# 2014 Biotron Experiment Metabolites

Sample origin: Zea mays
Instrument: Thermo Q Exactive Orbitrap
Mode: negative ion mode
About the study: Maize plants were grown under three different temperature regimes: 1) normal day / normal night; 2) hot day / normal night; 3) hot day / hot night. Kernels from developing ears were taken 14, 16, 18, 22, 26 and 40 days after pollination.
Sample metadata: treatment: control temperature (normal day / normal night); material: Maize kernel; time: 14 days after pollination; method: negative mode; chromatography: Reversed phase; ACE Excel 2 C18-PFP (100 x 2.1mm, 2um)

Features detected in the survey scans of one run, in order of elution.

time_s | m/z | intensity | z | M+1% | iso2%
310 | 96.9597 | 2.2e5 | - | - | -
310 | 111.0085 | 5.3e4 | - | - | -
310 | 88.9785 | 4.4e4 | - | - | -
311 | 129.0194 | 7.1e4 | - | - | -
312 | 111.0085 | 6.3e4 | - | - | -
312 | 306.9258 | 1.5e5 | - | - | -
313 | 75.0081 | 1.8e5 | - | - | -
314 | 89.9908 | 2.2e5 | - | - | -
314 | 424.9192 | 7.0e4 | - | - | -
314 | 112.9822 | 5.0e4 | - | - | -
315 | 88.9783 | 4.3e4 | - | - | -
315 | 111.0085 | 6.1e4 | - | - | -
316 | 88.9966 | 5.3e4 | - | - | -
320 | 266.9232 | 9.9e4 | - | - | -
320 | 111.0085 | 6.4e4 | - | - | -
321 | 223.0645 | 1.2e5 | - | - | -
322 | 111.0085 | 6.6e4 | - | - | -
322 | 92.0065 | 1.8e5 | - | - | -
324 | 90.9932 | 8.1e4 | - | - | -
325 | 75.0081 | 1.7e5 | - | - | -
326 | 111.0086 | 5.5e4 | - | - | -
326 | 96.9597 | 2.0e5 | - | - | -
326 | 250.0579 | 8.6e4 | - | - | -
328 | 112.9822 | 5.5e4 | - | - | -
328 | 111.0085 | 6.3e4 | - | - | -
329 | 99.0084 | 9.3e4 | - | - | -
329 | 172.9403 | 8.4e4 | - | - | -
329 | 208.9466 | 1.0e5 | - | - | -
331 | 112.9822 | 5.4e4 | - | - | -
332 | 112.9723 | 4.3e4 | - | - | -
333 | 154.9465 | 5.2e4 | - | - | -
334 | 178.9576 | 9.5e4 | - | - | -
335 | 129.0194 | 7.8e4 | - | - | -
335 | 99.0084 | 9.4e4 | - | - | -
335 | 178.9831 | 6.4e4 | - | - | -
335 | 90.9920 | 8.1e4 | - | - | -
337 | 75.0081 | 1.7e5 | - | - | -
338 | 111.0085 | 6.4e4 | - | - | -
339 | 201.9683 | 7.2e4 | - | - | -
339 | 88.9966 | 4.7e4 | - | - | -
